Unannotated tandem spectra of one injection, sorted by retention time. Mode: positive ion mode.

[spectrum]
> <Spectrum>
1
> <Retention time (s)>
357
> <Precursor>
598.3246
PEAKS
[105.0325,381]|[111.0429,244]|[129.0531,119]|[147.1003,110]|
[153.0308,297]|[177.0890,906]|[178.0937,131]|[201.1111,114]|
[259.1527,353]|[293.1861,569]|[363.1772,134]|[377.1948,579]|
[378.1971,189]|[387.1997,344]|[459.2552,120]|[563.2827,1000]|
[564.2844,347]|[598.3202,129]

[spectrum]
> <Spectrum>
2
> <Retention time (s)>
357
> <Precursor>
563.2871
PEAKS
[105.0323,139]|[111.0418,54]|[153.0292,77]|[163.0735,65]|
[169.0861,60]|[177.0889,195]|[178.0947,133]|[241.1412,72]|
[293.1848,78]|[307.2446,41]|[315.1671,48]|[368.2055,44]|
[377.1954,75]|[404.1835,42]|[480.4724,42]|[560.2452,56]|
[561.2516,71]|[563.2839,1000]

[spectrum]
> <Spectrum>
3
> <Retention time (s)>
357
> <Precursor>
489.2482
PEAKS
[101.0617,6]|[111.0415,19]|[153.0309,24]|[177.0888,13]|
[179.0971,6]|[201.1111,8]|[295.1864,8]|[337.1419,7]|
[371.2026,6]|[377.1906,6]|[401.2158,17]|[435.3288,7]|
[473.2731,153]|[474.2762,52]|[486.2387,8]|[487.1988,13]|
[489.2455,1000]

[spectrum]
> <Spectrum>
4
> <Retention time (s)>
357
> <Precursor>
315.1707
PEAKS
[105.0313,64]|[106.0379,14]|[123.0393,10]|[143.9476,12]|
[149.0584,127]|[150.0618,14]|[175.0113,98]|[177.0907,18]|
[184.1079,11]|[193.0113,11]|[226.0866,10]|[230.0588,13]|
[238.0734,11]|[264.1054,11]|[281.0989,16]|[297.2157,11]|
[313.1679,35]|[315.1686,1000]

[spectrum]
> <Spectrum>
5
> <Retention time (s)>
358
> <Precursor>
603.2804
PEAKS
[98.9829,70]|[105.0313,44]|[111.0430,21]|[123.0404,20]|
[129.0534,23]|[135.0769,24]|[153.0301,301]|[177.0906,38]|
[201.1126,24]|[205.1396,20]|[293.1863,468]|[294.1893,131]|
[310.1228,26]|[315.1677,453]|[365.1344,34]|[379.1980,25]|
[587.3037,34]|[603.2770,1000]

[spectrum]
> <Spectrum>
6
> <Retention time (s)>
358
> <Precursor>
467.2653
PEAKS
[105.0319,147]|[109.1040,35]|[129.0540,37]|[155.1028,45]|
[158.1099,39]|[177.0891,1000]|[178.0928,106]|[201.1097,161]|
[273.1685,393]|[274.1693,100]|[310.1237,39]|[320.1424,65]|
[345.2226,46]|[377.1932,49]|[415.2420,40]|[449.2532,106]|
[450.2541,65]|[465.2451,97]

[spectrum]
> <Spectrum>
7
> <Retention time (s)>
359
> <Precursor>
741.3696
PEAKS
[101.0612,15]|[111.0426,29]|[129.0539,15]|[201.1119,29]|
[273.1707,17]|[301.1635,31]|[323.1411,15]|[415.2298,15]|
[441.2100,26]|[451.2238,15]|[469.2076,19]|[495.2542,20]|
[502.2725,17]|[523.2544,17]|[695.3635,27]|[738.4217,16]|
[739.3989,21]|[741.3663,1000]

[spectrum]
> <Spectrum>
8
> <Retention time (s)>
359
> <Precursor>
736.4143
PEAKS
[101.0593,469]|[111.0428,384]|[129.0552,252]|[201.1094,519]|
[215.1295,202]|[273.1673,446]|[301.1635,1000]|[302.1655,299]|
[401.2141,598]|[473.2693,252]|[501.2700,428]|[601.3250,431]|
[629.3149,205]|[701.3703,311]|[702.3716,299]|[719.3846,428]|
[720.3859,261]|[736.4128,845]

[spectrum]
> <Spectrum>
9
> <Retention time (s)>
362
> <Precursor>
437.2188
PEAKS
[105.0321,156]|[112.0874,51]|[115.0739,201]|[116.0774,49]|
[123.0419,61]|[141.1123,50]|[145.1208,85]|[177.0893,1000]|
[178.0919,94]|[277.2066,50]|[295.2229,70]|[299.1249,170]|
[300.0594,54]|[315.1792,145]|[316.1866,61]|[377.1943,81]|
[378.1969,47]|[418.0458,57]

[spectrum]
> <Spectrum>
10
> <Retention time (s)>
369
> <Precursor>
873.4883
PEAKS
[101.0590,47]|[111.0437,258]|[121.0644,23]|[129.0540,73]|
[137.0930,22]|[147.0767,19]|[183.1009,48]|[201.1108,285]|
[255.1571,73]|[273.1689,110]|[274.1714,24]|[401.2167,55]|
[402.2177,19]|[465.2178,19]|[473.2722,129]|[474.2770,52]|
[801.4213,57]|[873.4839,1000]

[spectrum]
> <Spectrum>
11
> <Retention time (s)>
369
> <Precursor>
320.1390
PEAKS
[101.0574,21]|[105.0342,23]|[111.0433,25]|[141.0223,30]|
[157.0168,20]|[159.0340,23]|[167.0024,22]|[185.0103,51]|
[195.0632,22]|[201.1112,49]|[203.0190,49]|[221.0307,20]|
[239.0591,20]|[257.0683,153]|[275.0784,100]|[277.0828,22]|
[278.0753,20]|[320.1372,1000]

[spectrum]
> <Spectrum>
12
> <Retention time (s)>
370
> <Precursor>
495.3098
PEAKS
[101.0586,48]|[111.0435,102]|[129.0529,24]|[137.0356,29]|
[155.0461,42]|[183.0998,65]|[201.1118,65]|[255.1569,30]|
[265.0832,115]|[273.1685,1000]|[274.1700,181]|[275.1740,49]|
[320.1378,26]|[337.1404,134]|[338.1414,22]|[477.2947,183]|
[478.3015,47]|[495.3128,33]

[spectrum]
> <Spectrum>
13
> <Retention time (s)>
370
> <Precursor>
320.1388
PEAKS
[105.0298,251]|[119.0891,144]|[133.0993,144]|[146.1023,150]|
[147.1206,144]|[158.0198,150]|[177.0912,210]|[178.0999,186]|
[181.0561,144]|[185.0113,144]|[191.0345,156]|[201.1129,210]|
[219.1189,186]|[258.0724,150]|[309.1572,186]|[318.1306,275]|
[318.2121,293]|[320.1361,1000]

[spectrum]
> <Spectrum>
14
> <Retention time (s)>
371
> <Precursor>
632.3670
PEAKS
[101.0588,94]|[111.0434,233]|[129.0534,164]|[169.1145,38]|
[183.1021,42]|[201.1119,86]|[215.1246,59]|[216.1285,42]|
[337.1000,43]|[337.2044,36]|[401.2150,47]|[415.2278,36]|
[529.2629,37]|[543.2733,71]|[615.3343,1000]|[616.3405,366]|
[617.3412,96]|[632.3615,838]

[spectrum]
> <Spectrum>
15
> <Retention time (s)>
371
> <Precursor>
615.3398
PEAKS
[105.0324,438]|[111.0436,326]|[129.0539,154]|[177.0898,1000]|
[178.0925,216]|[201.1109,273]|[273.1674,430]|[274.1743,135]|
[377.1947,523]|[378.2012,191]|[401.2142,511]|[402.2182,235]|
[438.3587,152]|[577.2943,185]|[578.3040,127]|[596.3147,148]|
[601.3199,565]|[615.3376,896]

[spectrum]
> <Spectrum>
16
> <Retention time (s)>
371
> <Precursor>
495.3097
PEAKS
[101.0590,40]|[111.0429,71]|[129.0551,20]|[137.0345,22]|
[155.0451,45]|[183.1017,48]|[201.1110,37]|[265.0828,45]|
[273.1691,1000]|[274.1717,118]|[337.1391,90]|[477.2961,131]|
[478.2979,44]

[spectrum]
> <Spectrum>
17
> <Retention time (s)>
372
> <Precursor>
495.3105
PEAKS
[101.0585,32]|[111.0434,89]|[137.0346,22]|[155.0471,29]|
[183.1004,24]|[201.1113,57]|[265.0824,55]|[273.1690,1000]|
[274.1708,155]|[295.2032,28]|[337.1389,89]|[338.1399,28]|
[405.2384,36]|[477.2963,111]|[478.2996,49]|[495.3071,25]

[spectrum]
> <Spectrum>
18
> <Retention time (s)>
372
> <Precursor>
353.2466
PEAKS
[92.0500,37]|[93.0733,42]|[107.0675,109]|[123.0192,212]|
[131.1052,1000]|[138.9866,40]|[141.1639,84]|[149.0184,45]|
[150.0262,39]|[163.0476,71]|[177.0444,40]|[177.0882,40]|
[195.0766,40]|[213.0876,551]|[222.1134,42]|[315.0650,49]|
[351.1042,39]|[353.2413,402]

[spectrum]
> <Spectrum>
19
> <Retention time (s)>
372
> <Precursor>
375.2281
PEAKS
[104.9719,12]|[105.0303,8]|[135.1185,8]|[145.0684,8]|
[153.0872,12]|[171.0967,16]|[177.0903,17]|[178.0988,10]|
[235.0696,179]|[236.0747,15]|[237.1256,13]|[240.8915,9]|
[245.1273,11]|[276.2547,10]|[297.2401,46]|[298.2431,8]|
[373.2033,11]|[375.2255,1000]

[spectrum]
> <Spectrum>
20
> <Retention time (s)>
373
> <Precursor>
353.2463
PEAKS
[107.0694,74]|[123.0197,52]|[131.1061,1000]|[132.1086,105]|
[133.1062,39]|[141.0270,36]|[141.1621,62]|[149.0211,32]|
[149.1163,37]|[151.0983,27]|[163.0498,32]|[181.0610,52]|
[195.0781,57]|[213.0876,846]|[214.0901,121]|[223.1407,40]|
[313.2924,29]|[351.2087,33]

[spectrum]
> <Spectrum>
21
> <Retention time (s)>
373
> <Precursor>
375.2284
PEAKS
[104.9708,10]|[107.0692,8]|[123.0859,8]|[150.0603,8]|
[153.0864,11]|[163.0744,14]|[177.0923,11]|[235.0697,188]|
[236.0715,16]|[245.1292,19]|[263.2391,10]|[264.1764,8]|
[297.2437,18]|[298.2438,14]|[335.1217,11]|[355.2772,9]|
[373.2271,8]|[375.2263,1000]

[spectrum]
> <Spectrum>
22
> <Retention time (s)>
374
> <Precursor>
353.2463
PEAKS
[107.0702,47]|[123.0198,147]|[131.1051,1000]|[132.1090,88]|
[132.1308,52]|[135.1115,47]|[137.0294,47]|[149.1144,50]|
[152.0052,50]|[165.1283,60]|[181.0603,97]|[193.1591,47]|
[197.0552,54]|[200.0939,65]|[211.0832,47]|[213.0875,679]|
[214.0870,116]|[301.2522,54]

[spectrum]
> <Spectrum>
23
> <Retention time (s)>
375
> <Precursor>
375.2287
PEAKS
[106.0358,8]|[133.0855,8]|[144.9846,9]|[153.0880,15]|
[164.0774,8]|[167.0063,8]|[171.0950,22]|[177.0889,13]|
[220.0971,10]|[235.0688,185]|[236.0727,26]|[245.1269,16]|
[249.0856,8]|[278.0818,8]|[347.2850,8]|[350.9477,8]|
[360.2565,8]|[375.2259,1000]

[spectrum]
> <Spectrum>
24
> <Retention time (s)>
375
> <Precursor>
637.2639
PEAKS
[105.0340,116]|[123.0440,93]|[141.1129,90]|[147.0796,98]|
[177.0865,98]|[185.0143,90]|[279.1968,65]|[337.1031,68]|
[360.2641,73]|[375.2120,90]|[379.2033,88]|[405.2514,101]|
[494.9345,73]|[621.2869,88]|[634.2709,83]|[635.2626,80]|
[635.4308,241]|[637.2617,1000]

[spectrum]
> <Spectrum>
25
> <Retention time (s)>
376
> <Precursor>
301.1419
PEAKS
[105.0325,77]|[109.1019,34]|[122.0338,30]|[123.0440,49]|
[141.0876,28]|[149.0124,34]|[163.0791,30]|[177.0906,281]|
[178.0955,48]|[181.1578,29]|[206.0186,29]|[206.9271,34]|
[213.0984,34]|[266.2551,34]|[271.0747,31]|[281.0525,45]|
[299.0589,127]|[301.1404,1000]

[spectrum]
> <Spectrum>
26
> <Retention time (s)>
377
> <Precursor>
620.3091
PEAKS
[105.0322,488]|[111.0419,167]|[149.0583,1000]|[150.0600,117]|
[155.0681,85]|[177.0898,505]|[178.0951,78]|[299.1460,81]|
[321.1069,88]|[349.1635,412]|[350.1671,103]|[473.2748,96]|
[481.2390,127]|[601.3233,90]|[617.2928,765]|[617.4305,81]|
[618.2946,470]|[620.3030,511]

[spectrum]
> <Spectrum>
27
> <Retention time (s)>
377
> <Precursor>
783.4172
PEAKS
[95.0845,38]|[111.0420,59]|[129.0536,51]|[201.1097,78]|
[207.0987,41]|[255.1595,49]|[273.1721,36]|[279.1503,36]|
[375.2256,100]|[376.2224,47]|[423.1949,44]|[433.2675,42]|
[442.0932,36]|[495.2520,42]|[602.3217,37]|[641.3141,114]|
[673.3774,48]|[783.4106,1000]

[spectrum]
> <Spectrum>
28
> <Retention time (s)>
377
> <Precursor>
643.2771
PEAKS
[177.0913,26]|[267.1642,25]|[271.0812,28]|[273.1572,23]|
[297.2387,34]|[337.1048,46]|[363.1046,27]|[365.1342,1000]|
[365.1877,51]|[366.1386,190]|[367.1371,49]|[367.2447,668]|
[368.2471,138]|[405.2247,34]|[640.3618,46]|[641.2368,42]|
[641.3212,24]|[643.2698,236]

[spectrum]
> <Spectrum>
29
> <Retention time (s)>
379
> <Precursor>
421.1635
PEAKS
[111.0438,34]|[121.0672,34]|[146.1215,37]|[161.0634,37]|
[177.0895,127]|[178.0962,40]|[205.0837,61]|[213.0867,38]|
[239.1560,55]|[320.2809,40]|[325.1274,38]|[341.2659,400]|
[342.2695,68]|[383.2613,35]|[401.2196,74]|[418.1881,43]|
[419.2839,38]|[421.1597,1000]

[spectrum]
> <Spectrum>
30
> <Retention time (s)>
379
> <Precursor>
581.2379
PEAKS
[95.0477,69]|[141.1088,72]|[185.0856,72]|[189.0420,78]|
[191.1829,72]|[241.2156,78]|[273.1720,115]|[283.1004,72]|
[288.1471,78]|[306.1060,103]|[375.2276,80]|[432.2229,103]|
[477.3080,86]|[502.3707,121]|[521.2971,75]|[567.3589,83]|
[579.2685,72]|[581.2335,1000]

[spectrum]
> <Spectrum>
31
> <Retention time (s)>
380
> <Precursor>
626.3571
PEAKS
[111.0412,219]|[119.0481,388]|[177.0900,434]|[191.1059,1000]|
[192.1090,159]|[201.1105,122]|[273.1675,383]|[274.1710,156]|
[391.2111,379]|[392.2079,167]|[401.2165,491]|[415.2318,156]|
[473.2711,230]|[591.3192,324]|[592.3190,121]|[609.3245,311]|
[623.3051,203]|[626.3488,185]

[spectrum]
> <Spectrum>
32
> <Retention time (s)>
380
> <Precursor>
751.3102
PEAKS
[105.0318,139]|[111.0437,32]|[123.0449,54]|[129.0900,69]|
[175.0131,95]|[177.0893,124]|[178.0947,31]|[207.0757,59]|
[273.1694,59]|[329.1962,58]|[375.1129,57]|[401.2153,36]|
[578.2990,62]|[579.3024,31]|[599.2786,74]|[602.3281,31]|
[749.5026,71]|[751.3058,1000]

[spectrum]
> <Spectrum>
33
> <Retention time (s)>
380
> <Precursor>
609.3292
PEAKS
[101.0585,140]|[105.0332,220]|[111.0425,231]|[119.0494,461]|
[177.0896,771]|[191.1062,1000]|[201.1124,157]|[273.1683,614]|
[287.1860,261]|[377.1958,470]|[391.2097,448]|[392.2149,177]|
[401.2151,616]|[402.2245,181]|[415.2280,181]|[473.2725,280]|
[591.3141,179]|[592.3210,123]

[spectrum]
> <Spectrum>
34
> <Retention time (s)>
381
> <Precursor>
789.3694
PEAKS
[105.0343,35]|[111.0436,37]|[149.0595,116]|[155.0703,78]|
[177.0884,32]|[201.1142,25]|[219.1042,30]|[245.0720,25]|
[273.1623,30]|[295.1514,26]|[345.1254,31]|[353.2522,30]|
[441.2063,122]|[467.2307,55]|[473.2559,26]|[667.3258,41]|
[785.4169,64]|[789.3654,1000]

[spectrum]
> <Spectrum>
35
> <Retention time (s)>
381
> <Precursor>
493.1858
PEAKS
[105.0318,34]|[106.0358,20]|[133.1038,13]|[148.9784,13]|
[149.0586,113]|[150.0611,42]|[151.0587,16]|[155.0776,13]|
[163.1136,13]|[273.1678,74]|[274.1694,13]|[276.1621,14]|
[371.1453,14]|[430.7258,13]|[477.2968,43]|[491.2004,28]|
[491.3273,20]|[493.1822,1000]

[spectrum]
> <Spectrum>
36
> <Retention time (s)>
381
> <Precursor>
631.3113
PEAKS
[111.0450,130]|[163.1059,81]|[255.1836,75]|[289.1389,114]|
[316.1527,87]|[319.2222,96]|[321.1034,190]|[335.1250,175]|
[337.1060,175]|[365.1324,102]|[366.1444,72]|[382.1372,81]|
[456.5136,78]|[461.3562,75]|[481.7062,75]|[617.3685,105]|
[629.2947,211]|[631.3074,1000]

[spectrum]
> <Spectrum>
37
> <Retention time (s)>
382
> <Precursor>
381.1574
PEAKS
[105.0323,99]|[111.0416,26]|[123.0424,21]|[129.0532,25]|
[177.0891,120]|[201.1105,78]|[203.0188,37]|[221.0329,24]|
[257.0683,122]|[258.0708,40]|[275.0792,143]|[276.0822,30]|
[293.0964,24]|[317.1284,20]|[377.1965,23]|[378.1938,28]|
[379.1477,134]|[381.1556,1000]

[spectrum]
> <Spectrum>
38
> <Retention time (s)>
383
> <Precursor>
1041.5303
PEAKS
[111.0410,125]|[177.0933,128]|[183.1030,98]|[201.1130,162]|
[369.1510,112]|[474.2779,88]|[476.2240,122]|[569.2531,91]|
[623.2955,91]|[746.3228,95]|[748.3196,115]|[769.3497,105]|
[824.4194,112]|[841.3988,112]|[1021.5211,101]|[1037.5800,152]|
[1038.5693,142]|[1041.5225,1000]

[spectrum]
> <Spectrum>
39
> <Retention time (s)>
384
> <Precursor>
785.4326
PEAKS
[105.0326,40]|[173.0786,31]|[177.0912,75]|[178.0919,23]|
[201.1114,26]|[245.1365,22]|[313.1604,22]|[345.2245,32]|
[377.1955,22]|[401.2123,40]|[441.2083,32]|[495.2546,30]|
[513.2711,30]|[568.3079,24]|[573.2869,31]|[749.3699,46]|
[767.3798,23]|[785.4275,1000]

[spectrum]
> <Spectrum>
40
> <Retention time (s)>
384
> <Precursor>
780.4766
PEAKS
[111.0427,760]|[155.0683,263]|[173.0787,484]|[177.0896,292]|
[201.1102,555]|[273.1693,383]|[345.2234,744]|[401.2171,643]|
[473.2736,289]|[545.3297,253]|[601.3181,698]|[602.3206,295]|
[617.3156,230]|[645.3528,412]|[745.4333,295]|[749.3708,260]|
[763.4379,500]|[780.4713,1000]

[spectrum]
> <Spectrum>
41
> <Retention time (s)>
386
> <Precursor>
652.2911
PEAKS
[105.0332,211]|[106.0365,30]|[123.0431,50]|[177.0900,1000]|
[178.0930,122]|[337.1055,30]|[377.1946,376]|[378.1953,136]|
[379.2005,22]|[635.2620,36]

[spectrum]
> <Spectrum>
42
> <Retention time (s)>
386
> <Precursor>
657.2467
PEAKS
[105.0323,137]|[123.0427,54]|[177.0895,183]|[178.0915,41]|
[179.0930,10]|[217.0817,7]|[221.1337,9]|[281.0540,12]|
[315.2790,7]|[353.2133,8]|[365.1326,13]|[378.1978,19]|
[379.2056,13]|[399.1768,10]|[415.2498,9]|[417.1867,7]|
[641.4822,18]|[657.2425,1000]

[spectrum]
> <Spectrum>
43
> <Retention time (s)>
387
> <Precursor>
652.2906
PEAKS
[105.0321,248]|[106.0372,35]|[111.0444,40]|[123.0432,45]|
[177.0894,1000]|[178.0936,134]|[221.1424,24]|[251.0464,32]|
[294.2128,24]|[337.1040,186]|[338.1068,53]|[365.1375,27]|
[377.1939,426]|[378.2000,84]|[379.2020,30]|[635.2578,34]|
[648.9253,51]|[649.4305,40]

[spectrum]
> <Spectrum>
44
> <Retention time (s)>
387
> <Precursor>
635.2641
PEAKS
[105.0308,323]|[106.0367,95]|[123.0425,122]|[133.0809,73]|
[177.0897,1000]|[178.0938,200]|[193.1286,71]|[233.9043,66]|
[321.1187,66]|[337.1025,311]|[338.1125,186]|[377.1944,716]|
[380.1449,98]|[381.6632,66]|[472.4049,66]|[617.4176,130]|
[618.4296,93]|[633.2899,81]

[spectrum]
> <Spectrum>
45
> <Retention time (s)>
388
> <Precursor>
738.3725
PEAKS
[105.0310,379]|[111.0416,390]|[127.0373,245]|[129.0536,142]|
[145.0486,160]|[177.0895,879]|[178.0978,181]|[199.0950,738]|
[345.1483,128]|[377.1935,1000]|[378.1978,209]|[379.1946,145]|
[399.2002,759]|[401.2099,138]|[545.2558,220]|[599.3001,195]|
[721.3440,216]|[738.3681,890]

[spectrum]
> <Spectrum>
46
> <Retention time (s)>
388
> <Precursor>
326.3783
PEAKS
[152.0624,79]|[153.0880,36]|[170.9630,29]|[178.9941,30]|
[179.1830,40]|[182.1599,30]|[205.1549,29]|[214.2550,35]|
[220.1325,29]|[227.0800,32]|[240.1053,40]|[248.1505,40]|
[267.2779,35]|[268.2669,30]|[281.1202,36]|[285.2766,52]|
[305.2197,35]|[326.3766,1000]

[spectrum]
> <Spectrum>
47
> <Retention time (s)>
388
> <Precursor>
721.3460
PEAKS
[105.0322,485]|[111.0427,381]|[177.0907,1000]|[178.0916,269]|
[179.0680,410]|[180.0683,343]|[199.0932,381]|[201.1086,396]|
[234.0899,246]|[345.1446,239]|[376.2542,388]|[377.1952,537]|
[378.1975,276]|[399.1996,709]|[400.2050,269]|[409.2515,306]|
[683.3010,478]|[719.4290,306]

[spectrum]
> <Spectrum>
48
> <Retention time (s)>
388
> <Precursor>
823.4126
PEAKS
[133.1062,34]|[163.0730,37]|[185.0830,36]|[336.1933,31]|
[401.2550,38]|[469.9279,35]|[483.1605,33]|[484.2711,31]|
[526.2316,32]|[531.2731,39]|[561.2590,31]|[569.2498,39]|
[623.3021,38]|[678.3422,32]|[693.9348,37]|[803.4359,40]|
[821.4389,64]|[823.4083,1000]

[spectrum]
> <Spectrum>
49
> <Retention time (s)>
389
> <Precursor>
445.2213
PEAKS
[105.0298,17]|[133.0889,12]|[177.0921,30]|[178.0919,13]|
[185.0965,13]|[202.9595,15]|[217.0633,12]|[269.1990,15]|
[340.2167,28]|[349.2213,13]|[351.1738,17]|[363.3005,14]|
[366.1482,19]|[376.2411,19]|[383.1459,18]|[419.1718,15]|
[443.3354,94]|[445.2177,1000]

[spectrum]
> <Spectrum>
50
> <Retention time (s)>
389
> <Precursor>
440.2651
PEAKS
[105.0314,117]|[106.0345,100]|[107.0865,74]|[111.0445,80]|
[117.0626,77]|[125.0501,69]|[133.0856,137]|[173.1326,74]|
[177.0896,1000]|[178.0923,143]|[188.0974,74]|[239.1415,289]|
[289.2720,86]|[301.2001,234]|[421.3451,126]|[422.3509,97]|
[437.1768,80]|[437.3446,74]

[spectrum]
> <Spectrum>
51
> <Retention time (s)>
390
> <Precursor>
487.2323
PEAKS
[105.0316,32]|[133.0841,112]|[155.0977,46]|[175.0965,33]|
[177.0899,49]|[177.1116,86]|[178.0958,32]|[199.1247,44]|
[210.1171,33]|[221.1410,45]|[232.1280,48]|[243.1495,50]|
[384.2331,49]|[419.1761,33]|[479.3157,37]|[485.2063,50]|
[485.3473,69]|[487.2282,1000]

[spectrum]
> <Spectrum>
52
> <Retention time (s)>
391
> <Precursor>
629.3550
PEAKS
[111.0421,159]|[117.0877,73]|[129.0533,116]|[133.0859,75]|
[177.0865,88]|[177.1096,69]|[201.1144,73]|[215.1226,153]|
[216.1325,93]|[221.1436,78]|[363.1767,108]|[389.2396,75]|
[415.2291,159]|[543.2687,108]|[618.9060,78]|[626.9175,332]|
[627.4196,144]|[629.3517,1000]

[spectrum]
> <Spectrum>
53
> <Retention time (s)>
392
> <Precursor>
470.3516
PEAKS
[133.0847,222]|[183.2106,122]|[334.1804,111]|[362.2192,139]|
[373.7122,130]|[451.2673,141]|[451.3632,163]|[453.3151,114]|
[461.8354,1000]|[462.3365,513]|[462.8401,299]|[463.3386,169]|
[464.3144,557]|[467.3080,116]|[468.2979,385]|[468.3857,285]|
[468.7999,219]|[470.3514,707]

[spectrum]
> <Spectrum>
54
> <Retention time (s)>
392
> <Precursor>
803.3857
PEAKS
[105.0320,135]|[111.0421,39]|[133.0827,27]|[163.0732,122]|
[164.0756,23]|[177.0898,55]|[177.1130,23]|[201.1136,45]|
[364.1888,23]|[441.2108,52]|[442.2049,21]|[463.2282,23]|
[577.2954,51]|[578.3045,36]|[681.3508,22]|[789.3846,33]|
[799.4290,31]|[803.3825,1000]

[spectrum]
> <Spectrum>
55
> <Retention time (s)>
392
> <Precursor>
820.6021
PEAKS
[133.0799,26]|[201.1125,19]|[256.1692,22]|[315.2944,40]|
[377.3257,29]|[397.2384,34]|[459.2706,20]|[477.2877,26]|
[481.2745,31]|[647.7383,22]|[759.5283,28]|[803.5723,134]|
[804.5725,23]|[805.5768,23]|[817.3928,54]|[817.5864,86]|
[818.5964,32]|[820.5997,1000]

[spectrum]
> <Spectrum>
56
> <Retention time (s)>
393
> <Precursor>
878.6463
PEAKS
[91.0551,29]|[105.0330,29]|[111.1235,31]|[133.0847,34]|
[221.1336,44]|[223.1575,28]|[228.1359,31]|[501.2574,29]|
[580.2623,29]|[580.3341,31]|[659.7654,28]|[685.3690,34]|
[792.8587,33]|[795.5485,31]|[861.6066,57]|[862.6121,35]|
[876.6339,51]|[878.6398,1000]

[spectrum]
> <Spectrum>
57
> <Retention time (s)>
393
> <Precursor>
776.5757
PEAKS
[105.0320,37]|[111.0432,32]|[133.0849,65]|[143.1065,23]|
[161.1177,24]|[177.1093,46]|[259.1513,49]|[273.1682,25]|
[301.2678,39]|[377.1945,28]|[397.2394,23]|[401.2146,26]|
[459.2646,32]|[759.5426,86]|[760.5537,38]|[773.5547,49]|
[774.5712,28]|[776.5717,1000]

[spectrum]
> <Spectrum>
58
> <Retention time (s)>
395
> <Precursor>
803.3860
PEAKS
[105.0322,73]|[111.0425,30]|[177.0889,79]|[178.0919,58]|
[259.1488,46]|[345.1278,34]|[423.2014,31]|[427.1930,25]|
[462.0996,28]|[481.2342,34]|[545.2313,37]|[577.3014,56]|
[599.2714,37]|[681.3414,29]|[746.3588,30]|[789.3758,26]|
[799.4329,27]|[803.3815,1000]

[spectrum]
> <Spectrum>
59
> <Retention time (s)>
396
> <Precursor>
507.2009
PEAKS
[105.0323,119]|[133.0838,73]|[144.0763,15]|[155.0978,25]|
[163.0745,57]|[164.0764,24]|[177.1109,36]|[221.1373,45]|
[239.1473,16]|[243.1500,26]|[265.1642,20]|[315.2887,17]|
[327.2014,27]|[353.2166,15]|[406.2451,23]|[505.2109,17]|
[505.3063,21]|[507.1978,1000]

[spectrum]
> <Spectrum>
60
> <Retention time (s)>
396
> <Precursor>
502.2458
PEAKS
[105.0324,249]|[106.0346,53]|[111.0438,46]|[123.0463,28]|
[133.0842,42]|[141.1112,23]|[163.0742,1000]|[164.0778,132]|
[177.0906,327]|[178.0948,51]|[221.1366,35]|[227.2388,25]|
[240.1145,20]|[331.1245,37]|[363.1786,221]|[364.1801,40]|
[502.2479,22]

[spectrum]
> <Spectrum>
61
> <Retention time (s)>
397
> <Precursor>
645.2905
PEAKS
[117.0906,36]|[133.0856,58]|[177.0890,53]|[177.1082,53]|
[178.0898,34]|[183.2095,43]|[221.1335,37]|[302.1616,34]|
[316.2940,35]|[377.1964,34]|[429.3661,51]|[459.2745,47]|
[562.1776,33]|[627.4642,129]|[629.3373,35]|[637.9353,34]|
[640.4147,42]|[645.2838,1000]

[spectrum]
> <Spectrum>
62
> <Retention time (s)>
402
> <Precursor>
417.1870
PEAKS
[105.0322,137]|[111.0427,51]|[123.0433,28]|[137.0970,21]|
[177.0893,130]|[185.0098,29]|[241.0693,27]|[257.0703,71]|
[258.0732,31]|[259.0825,37]|[273.1732,44]|[275.0797,118]|
[277.0874,22]|[329.1270,22]|[361.1003,22]|[379.1038,21]|
[385.1192,75]|[417.1847,1000]

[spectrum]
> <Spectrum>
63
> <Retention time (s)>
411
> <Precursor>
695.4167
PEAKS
[101.0588,68]|[111.0430,169]|[129.0543,63]|[137.0352,39]|
[183.0999,65]|[201.1106,180]|[255.1565,50]|[265.0818,64]|
[273.1677,166]|[295.1997,45]|[401.2140,105]|[465.1801,44]|
[473.2733,1000]|[474.2744,250]|[537.2458,46]|[605.3433,96]|
[677.3986,226]|[678.4089,83]

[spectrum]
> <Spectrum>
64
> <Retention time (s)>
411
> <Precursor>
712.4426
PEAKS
[101.0591,66]|[111.0430,245]|[129.0540,129]|[183.1011,80]|
[201.1107,219]|[273.1686,201]|[401.2153,48]|[473.2738,1000]|
[474.2753,326]|[477.2929,53]|[495.2545,82]|[513.2626,63]|
[605.3427,93]|[677.4011,438]|[678.4009,126]|[695.4116,308]|
[696.4178,131]|[697.4225,69]

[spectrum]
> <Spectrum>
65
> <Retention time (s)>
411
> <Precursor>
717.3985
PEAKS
[111.0423,34]|[129.0539,22]|[201.1097,41]|[241.1033,27]|
[255.1560,31]|[273.1672,39]|[295.1503,26]|[359.1226,25]|
[423.1932,35]|[441.2063,26]|[445.2314,21]|[473.2747,22]|
[474.2760,32]|[495.2549,141]|[496.2556,42]|[513.2658,141]|
[514.2705,62]|[717.3945,1000]

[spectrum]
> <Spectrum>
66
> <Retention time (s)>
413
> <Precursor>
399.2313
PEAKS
[105.0320,387]|[123.0434,20]|[177.0898,1000]|[178.0930,131]|
[179.0978,21]

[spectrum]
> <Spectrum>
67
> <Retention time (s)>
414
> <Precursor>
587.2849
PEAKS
[105.0331,61]|[123.0432,32]|[177.0897,212]|[178.0882,24]|
[201.1129,31]|[243.1566,27]|[263.1262,27]|[273.1680,37]|
[284.1082,23]|[328.1661,42]|[372.4369,38]|[377.1961,49]|
[378.1946,30]|[463.2279,31]|[567.4461,26]|[584.3374,32]|
[585.2646,63]|[587.2820,1000]

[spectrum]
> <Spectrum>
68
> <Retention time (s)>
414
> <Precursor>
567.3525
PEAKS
[105.0326,70]|[111.0412,49]|[123.0440,34]|[129.0531,20]|
[133.0852,16]|[177.0892,118]|[178.0932,19]|[194.0581,17]|
[243.1580,134]|[244.1614,18]|[371.2247,65]|[377.1937,95]|
[378.1978,26]|[457.2975,20]|[553.4271,97]|[554.4371,18]|
[565.7661,15]|[567.3496,1000]

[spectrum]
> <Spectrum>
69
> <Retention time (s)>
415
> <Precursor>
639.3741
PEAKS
[112.0917,31]|[130.0231,28]|[141.1135,28]|[143.1305,27]|
[161.1189,28]|[177.0869,27]|[177.1087,46]|[199.1673,62]|
[200.1708,38]|[254.1525,27]|[295.2095,29]|[435.3238,48]|
[472.2192,29]|[565.3851,30]|[636.4176,31]|[637.3049,33]|
[637.4137,39]|[639.3715,1000]

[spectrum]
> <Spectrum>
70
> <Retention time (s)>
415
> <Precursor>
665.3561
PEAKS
[105.0311,102]|[143.1057,1000]|[144.1074,88]|[177.0893,467]|
[178.0930,41]|[201.1116,56]|[273.1743,77]|[343.2068,167]|
[344.2134,44]|[365.1284,96]|[377.1939,330]|[378.1985,127]|
[401.2156,106]|[471.2562,56]|[473.2706,60]|[505.2354,53]|
[543.3137,77]|[663.4619,620]

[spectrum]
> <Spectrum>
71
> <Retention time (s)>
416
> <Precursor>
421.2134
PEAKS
[105.0324,45]|[113.1301,7]|[123.0431,7]|[133.0847,63]|
[151.0954,8]|[177.0903,88]|[178.0952,21]|[180.0935,7]|
[183.2135,12]|[239.1486,108]|[240.1518,27]|[281.0534,69]|
[282.0583,10]|[373.2428,10]|[387.2541,12]|[401.2165,9]|
[419.2909,10]|[421.2101,1000]

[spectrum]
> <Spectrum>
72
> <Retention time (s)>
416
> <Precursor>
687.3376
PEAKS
[125.1391,77]|[149.0925,67]|[177.0889,169]|[183.2116,90]|
[221.1346,90]|[242.0654,65]|[255.2290,82]|[273.1656,67]|
[354.8917,77]|[355.2888,90]|[364.9091,67]|[395.2738,87]|
[491.1996,92]|[511.6552,77]|[669.4830,80]|[685.3375,75]|
[685.5173,109]|[687.3325,1000]

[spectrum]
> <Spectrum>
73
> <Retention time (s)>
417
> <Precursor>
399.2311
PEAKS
[105.0330,404]|[106.0363,39]|[123.0431,42]|[177.0905,1000]|
[178.0931,107]|[179.0953,24]

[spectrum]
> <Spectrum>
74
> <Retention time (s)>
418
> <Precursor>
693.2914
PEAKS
[105.0337,82]|[149.0590,175]|[150.0610,29]|[155.0680,48]|
[177.0887,91]|[178.0961,42]|[184.0746,37]|[251.0466,36]|
[277.2123,36]|[309.2060,31]|[349.1615,37]|[350.1649,34]|
[571.2639,31]|[659.4544,50]|[689.4941,37]|[690.2932,55]|
[691.3118,46]|[693.2853,1000]

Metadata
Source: Homo sapiens
Instrument: maXis
Material: skin swab
Study: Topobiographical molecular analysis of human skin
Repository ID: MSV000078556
